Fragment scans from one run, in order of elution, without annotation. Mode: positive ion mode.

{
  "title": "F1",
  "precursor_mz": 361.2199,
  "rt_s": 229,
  "mass": [227.057, 287.185, 359.207, 361.219],
  "rel": [81, 42, 97, 999]
}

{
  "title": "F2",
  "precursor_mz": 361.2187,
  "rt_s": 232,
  "mass": [359.190, 361.219],
  "rel": [55, 999]
}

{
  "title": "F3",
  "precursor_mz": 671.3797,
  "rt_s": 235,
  "mass": [295.011, 296.018, 505.067, 669.363, 671.380],
  "rel": [187, 52, 52, 47, 999]
}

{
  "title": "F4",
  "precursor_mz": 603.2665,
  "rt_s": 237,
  "mass": [209.048, 227.060, 228.063, 245.070, 246.073, 247.074, 263.080, 264.084, 281.093, 415.164, 416.167, 417.168, 419.156, 433.170],
  "rel": [44, 362, 49, 482, 42, 13, 284, 32, 14, 999, 202, 49, 14, 21]
}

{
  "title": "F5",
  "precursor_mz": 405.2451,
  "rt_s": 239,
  "mass": [133.085, 183.078, 218.099, 251.081, 381.190, 403.210, 403.710, 405.245],
  "rel": [50, 105, 49, 82, 75, 176, 130, 999]
}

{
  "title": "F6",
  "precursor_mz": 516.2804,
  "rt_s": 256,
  "mass": [133.088, 513.274, 513.773, 514.274, 516.280],
  "rel": [58, 65, 55, 44, 999]
}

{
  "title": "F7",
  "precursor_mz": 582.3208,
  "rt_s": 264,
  "mass": [144.078, 166.094, 177.112, 580.319, 582.319],
  "rel": [60, 51, 106, 81, 999]
}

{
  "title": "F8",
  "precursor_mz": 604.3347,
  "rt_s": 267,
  "mass": [133.087, 166.091, 177.116, 601.813, 604.334],
  "rel": [105, 86, 128, 58, 999]
}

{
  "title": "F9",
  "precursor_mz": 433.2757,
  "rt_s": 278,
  "mass": [431.223, 433.276],
  "rel": [213, 999]
}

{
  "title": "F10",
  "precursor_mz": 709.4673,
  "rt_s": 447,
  "mass": [399.172, 709.466],
  "rel": [41, 999]
}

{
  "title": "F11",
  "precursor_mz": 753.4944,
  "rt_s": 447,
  "mass": [399.179, 400.182, 401.176, 753.492],
  "rel": [175, 63, 60, 999]
}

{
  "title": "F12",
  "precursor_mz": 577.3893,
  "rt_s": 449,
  "mass": [577.313, 577.389],
  "rel": [11, 999]
}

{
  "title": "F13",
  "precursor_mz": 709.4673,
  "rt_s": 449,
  "mass": [399.178, 709.468],
  "rel": [38, 999]
}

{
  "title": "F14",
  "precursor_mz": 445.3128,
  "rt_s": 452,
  "mass": [142.937, 363.237, 365.149, 419.181, 443.203, 445.312],
  "rel": [20, 30, 16, 24, 170, 999]
}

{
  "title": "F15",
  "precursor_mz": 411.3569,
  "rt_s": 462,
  "mass": [124.077, 125.060, 152.071, 153.056, 154.055, 169.097, 170.081, 171.088, 187.108, 282.208],
  "rel": [166, 149, 291, 999, 97, 51, 663, 83, 66, 80]
}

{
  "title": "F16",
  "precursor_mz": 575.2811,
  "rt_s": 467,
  "mass": [455.335, 515.355, 575.281],
  "rel": [81, 51, 999]
}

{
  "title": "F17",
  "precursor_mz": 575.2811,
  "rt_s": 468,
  "mass": [239.088, 455.335, 471.326, 495.329, 496.333, 575.281],
  "rel": [32, 138, 35, 62, 29, 999]
}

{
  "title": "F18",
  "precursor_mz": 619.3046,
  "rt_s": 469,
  "mass": [461.283, 499.355, 619.306],
  "rel": [29, 59, 999]
}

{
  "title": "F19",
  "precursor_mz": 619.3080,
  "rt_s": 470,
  "mass": [239.084, 499.358, 500.362, 515.346, 539.353, 617.365, 619.308],
  "rel": [13, 74, 26, 8, 20, 9, 999]
}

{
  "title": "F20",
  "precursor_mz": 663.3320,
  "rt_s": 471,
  "mass": [543.387, 544.375, 562.398, 563.403, 663.333],
  "rel": [45, 12, 23, 14, 999]
}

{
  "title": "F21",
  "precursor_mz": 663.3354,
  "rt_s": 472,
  "mass": [142.938, 371.154, 543.384, 544.386, 562.408, 563.401, 663.336],
  "rel": [10, 13, 44, 13, 14, 19, 999]
}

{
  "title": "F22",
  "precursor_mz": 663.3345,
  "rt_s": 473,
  "mass": [543.384, 562.404, 563.401, 661.386, 663.335],
  "rel": [49, 12, 26, 14, 999]
}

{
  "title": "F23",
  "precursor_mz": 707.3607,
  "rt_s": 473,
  "mass": [587.413, 588.419, 605.409, 606.427, 607.427, 707.358],
  "rel": [27, 33, 31, 22, 62, 999]
}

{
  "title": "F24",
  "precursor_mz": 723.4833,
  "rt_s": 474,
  "mass": [177.114, 641.360, 721.396, 723.483],
  "rel": [38, 25, 33, 999]
}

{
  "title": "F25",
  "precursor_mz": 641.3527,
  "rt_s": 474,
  "mass": [133.088, 561.395, 562.398, 563.401, 639.382],
  "rel": [49, 999, 267, 104, 57]
}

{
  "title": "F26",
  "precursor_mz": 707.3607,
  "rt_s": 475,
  "mass": [587.409, 588.412, 605.418, 606.425, 607.426, 608.428, 707.361],
  "rel": [32, 28, 19, 27, 57, 19, 999]
}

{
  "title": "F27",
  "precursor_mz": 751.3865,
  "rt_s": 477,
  "mass": [751.388, 751.479],
  "rel": [999, 281]
}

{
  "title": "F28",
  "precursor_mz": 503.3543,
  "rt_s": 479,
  "mass": [397.174, 415.181, 433.196, 503.353],
  "rel": [16, 15, 30, 999]
}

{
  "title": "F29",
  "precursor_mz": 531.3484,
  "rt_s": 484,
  "mass": [331.172, 529.317, 531.349],
  "rel": [31, 32, 999]
}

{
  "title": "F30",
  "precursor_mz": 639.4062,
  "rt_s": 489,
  "mass": [639.404],
  "rel": [999]
}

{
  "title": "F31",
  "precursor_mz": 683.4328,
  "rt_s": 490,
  "mass": [683.433],
  "rel": [999]
}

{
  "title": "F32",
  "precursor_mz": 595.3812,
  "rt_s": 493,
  "mass": [509.277, 595.380],
  "rel": [28, 999]
}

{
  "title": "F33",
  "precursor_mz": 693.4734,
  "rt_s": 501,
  "mass": [693.333, 693.474],
  "rel": [12, 999]
}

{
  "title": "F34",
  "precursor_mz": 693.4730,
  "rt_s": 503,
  "mass": [692.320, 693.316, 693.472],
  "rel": [19, 33, 999]
}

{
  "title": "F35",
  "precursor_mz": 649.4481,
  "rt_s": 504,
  "mass": [648.381, 649.446],
  "rel": [13, 999]
}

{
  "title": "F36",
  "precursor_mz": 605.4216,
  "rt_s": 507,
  "mass": [603.363, 605.423],
  "rel": [50, 999]
}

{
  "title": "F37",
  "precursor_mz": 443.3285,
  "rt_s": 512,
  "mass": [385.293, 386.292, 443.330],
  "rel": [100, 34, 999]
}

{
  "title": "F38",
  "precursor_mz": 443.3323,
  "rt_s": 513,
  "mass": [385.298, 386.296, 443.332],
  "rel": [54, 47, 999]
}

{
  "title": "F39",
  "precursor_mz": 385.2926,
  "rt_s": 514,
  "mass": [297.280, 298.285, 324.325, 325.327, 385.293],
  "rel": [125, 42, 141, 34, 999]
}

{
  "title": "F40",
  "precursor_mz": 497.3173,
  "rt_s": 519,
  "mass": [133.089, 144.080, 166.091, 177.113, 497.319],
  "rel": [85, 61, 66, 67, 999]
}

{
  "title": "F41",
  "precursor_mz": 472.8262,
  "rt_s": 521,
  "mass": [133.087, 142.938, 144.078, 177.112, 221.138, 311.291, 391.280, 471.234],
  "rel": [82, 247, 79, 132, 61, 63, 126, 999]
}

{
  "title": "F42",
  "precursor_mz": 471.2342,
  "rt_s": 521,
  "mass": [133.085, 142.939, 144.079, 177.111, 289.163, 333.190, 391.287, 392.275, 469.298, 471.233],
  "rel": [110, 139, 50, 89, 65, 60, 61, 44, 48, 999]
}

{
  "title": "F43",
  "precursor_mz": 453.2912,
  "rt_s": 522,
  "mass": [144.079, 177.113, 369.296, 370.299, 371.304, 450.787, 453.291],
  "rel": [110, 114, 159, 185, 153, 158, 999]
}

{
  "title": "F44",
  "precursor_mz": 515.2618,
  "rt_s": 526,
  "mass": [142.940, 177.113, 435.302, 515.262],
  "rel": [74, 57, 74, 999]
}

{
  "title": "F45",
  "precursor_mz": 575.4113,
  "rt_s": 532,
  "mass": [133.088, 575.411],
  "rel": [20, 999]
}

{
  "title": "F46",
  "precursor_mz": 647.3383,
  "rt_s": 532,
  "mass": [527.391, 647.337],
  "rel": [97, 999]
}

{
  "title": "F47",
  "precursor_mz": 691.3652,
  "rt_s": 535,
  "mass": [691.368],
  "rel": [999]
}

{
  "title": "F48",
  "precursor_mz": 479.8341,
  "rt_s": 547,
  "mass": [133.088, 144.076, 177.112, 333.186, 377.211],
  "rel": [554, 523, 999, 371, 432]
}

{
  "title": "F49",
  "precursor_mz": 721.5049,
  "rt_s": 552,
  "mass": [720.466, 721.502],
  "rel": [47, 999]
}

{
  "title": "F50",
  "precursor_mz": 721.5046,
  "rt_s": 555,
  "mass": [133.087, 721.502],
  "rel": [45, 999]
}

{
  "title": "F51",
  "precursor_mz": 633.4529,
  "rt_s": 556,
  "mass": [633.454],
  "rel": [999]
}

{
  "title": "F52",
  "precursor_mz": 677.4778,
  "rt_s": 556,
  "mass": [677.478],
  "rel": [999]
}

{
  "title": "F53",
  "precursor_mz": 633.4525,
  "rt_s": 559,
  "mass": [631.417, 633.454],
  "rel": [11, 999]
}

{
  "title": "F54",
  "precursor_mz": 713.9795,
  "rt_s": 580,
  "mass": [133.086, 144.075, 166.090, 177.113, 188.103, 210.116, 221.138, 265.167, 333.190, 377.213, 713.971],
  "rel": [999, 506, 286, 697, 436, 422, 300, 350, 286, 734, 249]
}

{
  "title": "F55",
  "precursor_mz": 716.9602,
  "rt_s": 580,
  "mass": [133.086, 144.078, 166.089, 177.118, 188.103, 333.196, 377.211, 421.237, 716.958],
  "rel": [110, 98, 58, 80, 84, 60, 136, 93, 999]
}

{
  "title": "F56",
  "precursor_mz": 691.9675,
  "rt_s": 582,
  "mass": [133.086, 144.076, 155.097, 166.089, 177.112, 188.101, 221.136, 289.158, 377.217, 421.241, 689.105],
  "rel": [999, 688, 240, 679, 648, 226, 278, 185, 366, 255, 171]
}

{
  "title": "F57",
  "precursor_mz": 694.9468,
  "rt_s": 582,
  "mass": [133.089, 166.091, 177.110, 221.141, 333.189, 377.211, 691.497, 692.501, 694.947],
  "rel": [62, 60, 45, 39, 54, 53, 221, 206, 999]
}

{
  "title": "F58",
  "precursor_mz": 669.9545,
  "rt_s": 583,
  "mass": [133.088, 134.090, 144.077, 159.104, 166.092, 177.113, 188.101, 210.117, 265.161, 375.197, 377.217, 419.225, 421.242],
  "rel": [966, 409, 807, 464, 856, 999, 533, 571, 360, 327, 414, 349, 434]
}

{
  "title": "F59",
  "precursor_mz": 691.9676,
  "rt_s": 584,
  "mass": [144.079, 188.104],
  "rel": [872, 999]
}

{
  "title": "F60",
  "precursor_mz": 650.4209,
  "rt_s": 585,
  "mass": [133.088, 144.077, 166.091, 177.112, 188.104, 232.126, 333.189, 377.213, 419.217, 443.296, 471.333, 647.469, 648.472, 650.419],
  "rel": [99, 100, 37, 64, 33, 34, 34, 33, 38, 35, 39, 659, 374, 999]
}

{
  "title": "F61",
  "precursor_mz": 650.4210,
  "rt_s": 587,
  "mass": [133.089, 144.075, 177.112, 647.470, 648.472, 650.423],
  "rel": [16, 18, 16, 999, 611, 205]
}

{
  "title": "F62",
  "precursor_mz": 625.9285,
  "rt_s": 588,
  "mass": [133.087, 134.091, 144.079, 166.091, 177.112, 188.105, 283.263, 284.266, 289.166, 333.188, 377.211, 457.312],
  "rel": [520, 146, 319, 144, 537, 176, 999, 359, 157, 141, 181, 136]
}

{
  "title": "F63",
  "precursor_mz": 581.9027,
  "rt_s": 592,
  "mass": [102.070, 131.072, 133.087, 144.075, 166.091, 177.112, 221.142, 283.263, 284.268, 333.188, 421.238, 465.270],
  "rel": [162, 174, 371, 237, 305, 358, 190, 999, 229, 147, 145, 179]
}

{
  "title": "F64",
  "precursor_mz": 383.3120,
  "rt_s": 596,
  "mass": [338.375, 368.389, 383.312],
  "rel": [34, 101, 999]
}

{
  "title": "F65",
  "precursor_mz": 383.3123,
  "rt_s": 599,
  "mass": [338.379, 368.387, 383.313],
  "rel": [36, 104, 999]
}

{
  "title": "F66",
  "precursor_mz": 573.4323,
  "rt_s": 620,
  "mass": [573.431],
  "rel": [999]
}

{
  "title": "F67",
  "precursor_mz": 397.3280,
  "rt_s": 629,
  "mass": [352.396, 382.403, 397.326],
  "rel": [54, 136, 999]
}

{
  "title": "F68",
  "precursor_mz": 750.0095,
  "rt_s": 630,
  "mass": [133.087, 134.089, 144.077, 166.090, 177.113, 178.119, 188.103, 199.121, 210.116, 222.145, 333.186, 419.231],
  "rel": [999, 189, 508, 524, 494, 256, 222, 167, 338, 270, 341, 170]
}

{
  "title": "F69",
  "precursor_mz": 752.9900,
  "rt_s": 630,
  "mass": [133.086, 144.077, 166.088, 177.109, 188.104, 221.140, 333.181, 377.213, 752.988],
  "rel": [80, 93, 131, 80, 80, 70, 78, 74, 999]
}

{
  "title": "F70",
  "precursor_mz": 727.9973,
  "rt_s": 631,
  "mass": [133.088, 144.077, 146.095, 166.091, 177.112, 178.113, 188.102, 232.126, 283.171, 289.171, 333.186, 341.342, 377.211, 471.324],
  "rel": [774, 999, 287, 792, 815, 227, 618, 370, 260, 217, 412, 221, 610, 221]
}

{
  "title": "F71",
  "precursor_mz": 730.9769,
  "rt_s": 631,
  "mass": [117.092, 133.087, 134.089, 144.077, 166.092, 177.112, 188.109, 289.166, 333.188, 529.372, 730.975],
  "rel": [38, 68, 43, 137, 37, 134, 70, 37, 46, 49, 999]
}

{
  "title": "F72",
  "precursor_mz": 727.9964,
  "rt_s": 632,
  "mass": [117.093, 133.088, 144.078, 166.090, 177.112, 188.106, 210.115, 333.186, 377.206, 515.339, 613.333],
  "rel": [310, 975, 912, 999, 684, 618, 395, 546, 514, 342, 321]
}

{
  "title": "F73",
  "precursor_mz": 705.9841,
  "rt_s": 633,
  "mass": [133.086, 141.165, 144.076, 166.092, 177.109, 188.102, 199.096, 205.143, 221.138, 232.128, 377.217, 421.240, 569.308],
  "rel": [839, 240, 645, 814, 999, 337, 304, 270, 367, 268, 419, 352, 227]
}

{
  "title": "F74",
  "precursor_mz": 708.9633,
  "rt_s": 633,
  "mass": [133.088, 144.077, 166.093, 177.112, 188.105, 210.118, 221.140, 232.131, 333.190, 421.237, 707.439, 708.963],
  "rel": [89, 156, 33, 98, 37, 46, 41, 28, 42, 39, 27, 999]
}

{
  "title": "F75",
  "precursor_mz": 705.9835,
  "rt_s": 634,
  "mass": [133.087, 144.078, 166.090, 177.112, 178.115, 188.102, 221.139, 289.162, 333.185, 334.189, 377.211, 378.217, 513.355, 523.275],
  "rel": [999, 637, 378, 703, 160, 278, 179, 192, 184, 198, 405, 149, 151, 171]
}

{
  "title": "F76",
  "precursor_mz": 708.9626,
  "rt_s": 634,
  "mass": [133.088, 144.080, 166.092, 177.112, 188.105, 210.117, 221.143, 243.125, 333.188, 377.214, 421.239, 708.964],
  "rel": [97, 90, 46, 52, 51, 47, 35, 27, 34, 46, 40, 999]
}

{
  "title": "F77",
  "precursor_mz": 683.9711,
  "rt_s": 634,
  "mass": [133.086, 144.079, 166.089, 177.112, 188.104, 210.116, 221.138, 265.165, 377.216, 378.217, 421.238, 427.296, 527.386],
  "rel": [491, 470, 536, 999, 674, 146, 653, 278, 320, 190, 190, 156, 156]
}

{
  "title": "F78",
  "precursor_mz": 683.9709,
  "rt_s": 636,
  "mass": [133.087, 144.077, 166.090, 177.113, 178.117, 188.103, 221.139, 232.130, 289.165, 333.186, 377.215, 421.240, 443.290, 657.357],
  "rel": [999, 801, 528, 988, 202, 493, 300, 167, 210, 286, 322, 203, 194, 255]
}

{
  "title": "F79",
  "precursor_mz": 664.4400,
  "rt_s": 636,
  "mass": [133.085, 144.078, 166.089, 177.113, 377.216, 557.410, 657.339, 664.436],
  "rel": [42, 79, 46, 34, 32, 20, 20, 999]
}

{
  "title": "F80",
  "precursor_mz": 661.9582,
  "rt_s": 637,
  "mass": [133.087, 134.088, 144.079, 166.090, 177.114, 188.104, 221.139, 309.195, 333.195, 375.205, 377.208, 419.223, 421.238, 455.328],
  "rel": [781, 198, 645, 445, 999, 339, 493, 208, 291, 205, 582, 227, 227, 178]
}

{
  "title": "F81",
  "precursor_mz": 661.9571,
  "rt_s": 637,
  "mass": [117.091, 124.079, 133.086, 144.078, 166.089, 177.113, 188.102, 210.115, 221.135, 232.130, 377.215, 419.240, 499.367, 501.342],
  "rel": [181, 177, 999, 727, 297, 587, 380, 203, 280, 170, 364, 185, 189, 172]
}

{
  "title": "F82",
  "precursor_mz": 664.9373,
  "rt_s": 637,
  "mass": [133.087, 144.077, 166.090, 177.113, 188.104, 199.097, 221.139, 331.167, 333.186, 377.227, 421.236, 471.325, 664.937],
  "rel": [68, 47, 42, 42, 47, 23, 18, 15, 34, 24, 25, 18, 999]
}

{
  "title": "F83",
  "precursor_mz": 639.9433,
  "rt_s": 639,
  "mass": [102.066, 133.087, 134.091, 144.077, 166.090, 177.113, 188.102, 221.139, 265.161, 289.160, 333.190, 377.213, 419.228, 421.237],
  "rel": [187, 999, 214, 585, 586, 653, 270, 478, 194, 175, 329, 287, 221, 544]
}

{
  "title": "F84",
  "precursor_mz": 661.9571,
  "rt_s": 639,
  "mass": [133.087, 144.078, 166.089, 177.113, 188.103, 210.117, 221.140, 336.252, 377.209, 499.357, 657.369, 659.462],
  "rel": [986, 740, 824, 837, 284, 219, 920, 388, 371, 221, 257, 999]
}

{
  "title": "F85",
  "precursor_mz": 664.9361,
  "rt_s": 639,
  "mass": [133.086, 144.075, 166.091, 177.116, 421.236, 661.484, 664.937],
  "rel": [79, 154, 110, 88, 103, 60, 999]
}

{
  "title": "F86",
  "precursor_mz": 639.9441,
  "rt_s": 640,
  "mass": [133.087, 144.079, 166.091, 177.113, 178.114, 188.106, 221.140, 265.164, 333.189, 377.218, 421.236, 441.320, 463.249, 499.353],
  "rel": [999, 619, 612, 739, 164, 230, 502, 164, 425, 510, 431, 194, 208, 245]
}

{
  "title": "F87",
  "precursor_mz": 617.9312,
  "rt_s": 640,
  "mass": [133.087, 144.078, 166.090, 175.099, 177.113, 188.103, 210.115, 221.138, 289.164, 333.188, 421.239, 529.367, 613.338, 615.440],
  "rel": [560, 573, 308, 211, 999, 250, 259, 409, 183, 287, 312, 178, 196, 876]
}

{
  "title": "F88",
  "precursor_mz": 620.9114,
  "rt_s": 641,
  "mass": [133.087, 144.078, 166.089, 177.114, 178.115, 188.101, 221.141, 333.188, 377.215, 419.215, 421.243, 435.220, 529.376, 620.910],
  "rel": [52, 78, 58, 61, 22, 21, 40, 50, 44, 25, 29, 25, 21, 999]
}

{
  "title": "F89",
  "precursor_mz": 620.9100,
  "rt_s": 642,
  "mass": [117.091, 133.086, 134.088, 144.076, 166.089, 177.114, 289.161, 377.207, 421.242, 569.310, 613.343, 620.910],
  "rel": [21, 66, 21, 46, 61, 40, 22, 44, 34, 39, 61, 999]
}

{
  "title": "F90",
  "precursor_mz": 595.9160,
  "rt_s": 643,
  "mass": [124.087, 133.086, 144.077, 166.091, 175.097, 177.113, 178.115, 188.103, 199.095, 221.138, 289.159, 333.192, 377.216, 421.234],
  "rel": [180, 999, 313, 211, 186, 763, 210, 506, 210, 253, 194, 252, 312, 378]
}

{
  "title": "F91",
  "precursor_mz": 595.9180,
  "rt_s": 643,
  "mass": [133.087, 144.077, 166.090, 177.113, 188.102, 221.139, 232.130, 289.163, 333.184, 377.215, 419.221, 421.243, 463.238, 513.371],
  "rel": [894, 913, 593, 999, 392, 338, 191, 204, 313, 484, 190, 254, 196, 236]
}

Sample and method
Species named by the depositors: Homo sapiens
Mass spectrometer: maXis
Run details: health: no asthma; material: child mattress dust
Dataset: Mattress Dust
MassIVE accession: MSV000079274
